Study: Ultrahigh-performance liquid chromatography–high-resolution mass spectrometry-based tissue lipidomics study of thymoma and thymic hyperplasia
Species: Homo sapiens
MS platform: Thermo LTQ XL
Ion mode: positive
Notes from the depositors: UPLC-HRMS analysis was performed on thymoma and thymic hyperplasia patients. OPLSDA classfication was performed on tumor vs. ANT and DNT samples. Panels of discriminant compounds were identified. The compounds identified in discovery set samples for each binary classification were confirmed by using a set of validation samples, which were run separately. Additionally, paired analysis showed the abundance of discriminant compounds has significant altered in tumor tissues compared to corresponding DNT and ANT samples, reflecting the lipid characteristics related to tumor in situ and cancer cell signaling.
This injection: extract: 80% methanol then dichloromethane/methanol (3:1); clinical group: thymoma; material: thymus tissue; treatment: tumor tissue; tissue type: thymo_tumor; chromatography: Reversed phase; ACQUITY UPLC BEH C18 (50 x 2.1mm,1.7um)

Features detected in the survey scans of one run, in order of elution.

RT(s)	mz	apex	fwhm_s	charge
54	350.317	1.6e4	5	-
54	425.374	1.4e4	5	-
54	103.123	1.4e4	11	-
54	654.330	1.1e4	5	-
55	518.321	6.7e4	5	-
55	452.373	5.4e4	5	1
55	326.306	4.2e4	5	-
55	374.303	4.0e4	8	1
55	534.294	3.5e4	5	-
55	444.367	3.2e4	5	1
55	264.066	2.2e4	21	-
55	390.277	2.0e4	5	-
55	230.248	1.7e4	10	-
55	314.269	1.7e4	5	-
55	530.322	1.5e4	6	1
55	344.316	1.2e4	5	-
55	328.357	1.2e4	7	-
56	526.430	6.6e4	6	1
56	570.457	4.3e4	6	1
56	312.326	2.6e4	8	-
56	397.378	2.2e4	6	-
56	353.353	1.8e4	5	-
56	445.291	1.5e4	6	-
56	408.368	1.4e4	4	-
56	384.356	1.4e4	14	-
56	478.326	1.3e4	7	-
56	384.359	1.2e4	6	-
57	299.306	1.1e5	5	-
57	232.206	1.0e5	5	-
57	482.404	8.7e4	6	1
57	414.357	3.1e4	7	-
57	364.342	2.3e4	5	-
57	242.249	2.1e4	6	-
57	324.363	1.9e4	5	-
57	401.266	1.9e4	5	-
57	309.326	1.5e4	6	-
57	363.310	1.1e4	5	-
57	346.346	1.1e4	6	-
58	254.248	1.1e5	6	-
58	268.301	9.9e4	6	1
58	256.264	9.3e4	6	-
58	548.370	4.2e4	6	1
58	490.458	3.7e4	6	-
58	385.292	3.3e4	5	-
58	341.266	3.2e4	4	-
58	531.273	3.0e4	7	1
58	319.285	2.7e4	6	-
58	328.321	2.7e4	6	-
58	446.419	2.4e4	5	-
58	370.404	1.5e4	6	-
58	357.240	1.4e4	4	-
59	438.379	1.0e5	6	1
59	312.363	1.0e5	6	1
59	533.503	3.9e4	6	-
59	292.285	3.5e4	6	-
59	284.295	2.6e4	6	-
59	362.353	2.0e4	6	-
59	351.329	1.2e4	6	-
60	316.231	8.8e4	6	1
60	583.323	4.5e4	6	1
60	443.333	2.4e4	6	-
60	399.307	1.8e4	6	-
60	130.159	1.6e4	9	-
60	533.430	1.4e4	6	-
61	601.334	6.8e4	6	1
61	351.323	5.0e4	5	-
61	618.360	4.7e4	6	1
61	318.220	4.6e4	6	-
61	263.238	3.4e4	6	-
61	617.597	3.0e4	7	1
61	581.500	1.7e4	6	1
61	150.059	1.6e4	5	-
61	339.345	1.6e4	9	-
61	336.128	1.2e4	5	-
61	456.289	1.1e4	6	-
62	585.270	1.2e5	6	1
62	510.354	5.4e4	6	1
62	364.215	1.6e4	6	-
62	443.383	1.3e4	10	-
62	716.551	1.1e4	7	1
63	376.319	5.1e4	8	1
63	280.257	2.9e4	6	-
63	369.384	2.3e4	6	-
63	370.368	2.1e4	6	1
63	672.523	1.7e4	6	1
63	530.404	1.2e4	5	-
64	508.375	6.4e4	7	1
64	314.342	5.7e4	6	1
64	371.363	5.7e4	6	1
64	170.066	2.4e4	6	-
64	628.498	2.3e4	6	1
64	172.116	1.8e4	4	-
64	306.300	1.4e4	7	-
64	294.279	1.3e4	7	-
64	342.373	1.1e4	8	-
64	454.389	9.7e4	5	1
64	237.092	8.7e4	18	-
64	270.280	5.3e4	5	1
64	177.034	4.7e4	18	-
64	186.044	3.3e4	18	-
